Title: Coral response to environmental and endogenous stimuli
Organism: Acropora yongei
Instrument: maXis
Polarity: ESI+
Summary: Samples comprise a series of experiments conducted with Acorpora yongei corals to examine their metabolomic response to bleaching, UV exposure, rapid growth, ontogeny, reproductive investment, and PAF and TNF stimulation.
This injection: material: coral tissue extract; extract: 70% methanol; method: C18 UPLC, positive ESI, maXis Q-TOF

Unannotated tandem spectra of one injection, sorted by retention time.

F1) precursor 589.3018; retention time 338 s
105.0686 ... 150; 173.0179 ... 188; 173.1301 ... 198; 184.0717 ... 999
191.1432 ... 406; 215.1758 ... 158; 217.1578 ... 176; 387.2892 ... 249
388.2890 ... 179; 403.2812 ... 679

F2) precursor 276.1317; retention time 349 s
98.9757 ... 338; 112.9925 ... 251; 119.0127 ... 283; 131.0003 ... 999
147.0307 ... 323; 149.0098 ... 283; 156.0355 ... 502; 170.9928 ... 278
191.0179 ... 298; 211.9796 ... 256

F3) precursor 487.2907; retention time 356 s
105.0712 ... 30; 203.0513 ... 72; 261.1374 ... 35; 279.0451 ... 29
302.1369 ... 34; 314.9163 ... 34; 384.1322 ... 29; 443.3370 ... 32
444.1629 ... 32; 487.2878 ... 999

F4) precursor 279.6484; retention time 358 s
112.9907 ... 199; 124.9990 ... 190; 139.0332 ... 181; 150.0388 ... 154
151.9487 ... 156; 162.9472 ... 237; 181.0278 ... 325; 184.0723 ... 999
200.9360 ... 176; 240.0964 ... 346

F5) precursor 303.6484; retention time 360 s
104.1071 ... 334; 124.9990 ... 418; 162.9465 ... 243; 166.0585 ... 184
181.0263 ... 185; 184.0714 ... 999; 192.9571 ... 179; 210.9705 ... 195
240.0974 ... 814; 241.1105 ... 195

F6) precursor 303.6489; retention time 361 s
104.1060 ... 300; 124.9993 ... 595; 131.0064 ... 377; 163.0141 ... 226
166.0627 ... 300; 181.0266 ... 436; 184.0723 ... 850; 192.9585 ... 243
212.2310 ... 300; 240.1008 ... 999

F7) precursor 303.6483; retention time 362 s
103.0534 ... 293; 105.0673 ... 279; 110.9805 ... 246; 184.0743 ... 550
191.1507 ... 264; 193.0871 ... 264; 208.0076 ... 257; 212.2322 ... 999
214.9387 ... 264; 240.0951 ... 264

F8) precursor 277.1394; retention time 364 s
97.0275 ... 347; 99.9863 ... 253; 131.0025 ... 950; 143.0005 ... 304
147.0274 ... 491; 149.0120 ... 327; 156.0365 ... 999; 194.9372 ... 273
203.0211 ... 393; 233.0292 ... 296

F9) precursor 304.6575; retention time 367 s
104.1084 ... 197; 119.0838 ... 181; 124.9987 ... 258; 131.0038 ... 202
166.0592 ... 229; 181.0286 ... 170; 184.0713 ... 999; 240.0979 ... 517
241.0983 ... 160; 251.1040 ... 164

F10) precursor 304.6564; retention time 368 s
91.0521 ... 315; 104.1058 ... 263; 112.9870 ... 398; 124.9998 ... 545
162.9440 ... 294; 181.0269 ... 302; 184.0723 ... 999; 216.9736 ... 328
230.0818 ... 276; 240.1024 ... 529

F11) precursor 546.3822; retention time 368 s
86.0929 ... 74; 146.9778 ... 74; 184.0749 ... 160; 188.9170 ... 79
236.1472 ... 124; 363.2936 ... 304; 451.4817 ... 82; 459.1253 ... 75
528.3826 ... 87; 546.3746 ... 999

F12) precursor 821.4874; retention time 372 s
117.0707 ... 40; 289.1523 ... 999; 289.2061 ... 40; 290.1584 ... 240
307.1679 ... 135; 308.1682 ... 53; 441.2606 ... 71; 555.3149 ... 127
556.3238 ... 77; 593.1823 ... 47

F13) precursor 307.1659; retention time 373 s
104.1055 ... 403; 112.9896 ... 841; 154.9466 ... 188; 162.9459 ... 220
180.9568 ... 436; 184.0730 ... 999; 192.9586 ... 204; 198.9668 ... 427
226.0117 ... 291; 256.0940 ... 196

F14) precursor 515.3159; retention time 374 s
104.1070 ... 528; 144.0638 ... 97; 242.2849 ... 97; 438.0778 ... 100
455.7429 ... 94; 459.2462 ... 999; 460.2475 ... 160; 478.3408 ... 104
479.3441 ... 101; 515.3219 ... 178

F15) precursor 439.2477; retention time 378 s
121.1053 ... 233; 129.0683 ... 230; 131.0861 ... 189; 155.0031 ... 186
255.1375 ... 372; 266.2802 ... 813; 315.1102 ... 211; 365.2014 ... 306
366.2161 ... 227; 439.2451 ... 999

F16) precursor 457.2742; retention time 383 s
145.9936 ... 51; 176.9897 ... 115; 181.0490 ... 37; 194.9991 ... 53
220.0155 ... 38; 239.9327 ... 39; 266.2818 ... 51; 300.0199 ... 43
417.2375 ... 999; 418.2403 ... 69

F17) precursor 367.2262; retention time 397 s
117.0674 ... 999; 119.0838 ... 962; 131.0835 ... 916; 135.1156 ... 842
145.0997 ... 906; 149.0929 ... 796; 184.1159 ... 805; 194.0877 ... 731
216.1743 ... 823; 365.2675 ... 796

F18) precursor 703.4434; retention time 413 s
163.1072 ... 90; 184.0740 ... 179; 227.9530 ... 92; 322.0658 ... 94
363.2136 ... 999; 364.2164 ... 137; 365.1321 ... 136; 397.2374 ... 159
537.1804 ... 96; 645.3840 ... 96

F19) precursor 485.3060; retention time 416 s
176.9932 ... 107; 195.0055 ... 41; 220.0349 ... 44; 294.3146 ... 48
330.1436 ... 45; 427.2581 ... 87; 443.7442 ... 35; 445.2680 ... 999
446.0560 ... 36; 446.2675 ... 51

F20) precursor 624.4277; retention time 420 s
93.0707 ... 103; 129.0550 ... 107; 164.0058 ... 113; 184.0738 ... 999
185.0803 ... 161; 238.0845 ... 107; 343.1252 ... 100; 349.6961 ... 121
449.1771 ... 107; 534.2238 ... 110

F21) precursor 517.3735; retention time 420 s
108.9997 ... 136; 121.0706 ... 162; 245.0466 ... 154; 261.1478 ... 162
278.0159 ... 167; 335.2034 ... 183; 349.1753 ... 186; 355.1582 ... 149
492.3590 ... 139; 517.3698 ... 999

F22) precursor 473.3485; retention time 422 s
91.0505 ... 98; 135.0025 ... 96; 205.0817 ... 104; 220.0809 ... 108
243.0196 ... 139; 244.0849 ... 121; 337.1353 ... 108; 397.2353 ... 100
431.2607 ... 106; 473.3428 ... 999

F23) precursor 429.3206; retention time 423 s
134.9213 ... 76; 164.9806 ... 80; 169.0597 ... 73; 188.1193 ... 81
213.1302 ... 73; 256.8935 ... 76; 259.0927 ... 88; 342.3508 ... 89
371.2444 ... 84; 429.3170 ... 999

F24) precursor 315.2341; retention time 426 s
91.0533 ... 330; 105.0699 ... 624; 117.0681 ... 746; 119.0844 ... 588
129.0687 ... 597; 131.0849 ... 999; 133.1006 ... 582; 145.0997 ... 900
159.1165 ... 463; 173.1310 ... 361

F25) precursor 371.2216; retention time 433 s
117.0664 ... 268; 147.1149 ... 204; 153.0549 ... 162; 164.1007 ... 187
166.9423 ... 170; 173.0843 ... 159; 213.1221 ... 170; 245.1168 ... 999
255.1142 ... 165; 330.2363 ... 190

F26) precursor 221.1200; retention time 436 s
105.0702 ... 287; 112.9908 ... 190; 117.0704 ... 205; 129.0696 ... 240
130.0561 ... 199; 131.0013 ... 999; 149.0118 ... 343; 152.0492 ... 199
152.9487 ... 190; 175.0953 ... 190

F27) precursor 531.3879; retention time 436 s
129.9880 ... 96; 143.0835 ... 117; 160.9186 ... 102; 184.0770 ... 127
247.0317 ... 100; 247.9929 ... 119; 272.1141 ... 111; 345.0666 ... 113
395.4756 ... 98; 531.3817 ... 999

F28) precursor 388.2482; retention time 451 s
119.0841 ... 186; 128.0601 ... 186; 131.0939 ... 178; 149.0972 ... 229
171.1185 ... 213; 176.1051 ... 267; 276.1212 ... 267; 317.9689 ... 194
341.1782 ... 999; 347.1743 ... 183

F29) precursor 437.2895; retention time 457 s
181.0412 ... 133; 188.9118 ... 112; 221.1123 ... 112; 222.1195 ... 199
281.8581 ... 119; 332.1895 ... 186; 349.1984 ... 514; 403.2821 ... 999
404.2821 ... 470; 419.2644 ... 163

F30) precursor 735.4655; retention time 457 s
284.2622 ... 58; 317.2303 ... 93; 379.2233 ... 999; 380.2252 ... 174
381.2230 ... 109; 416.1488 ... 58; 417.1969 ... 80; 419.2726 ... 66
472.8344 ... 66; 493.0564 ... 57
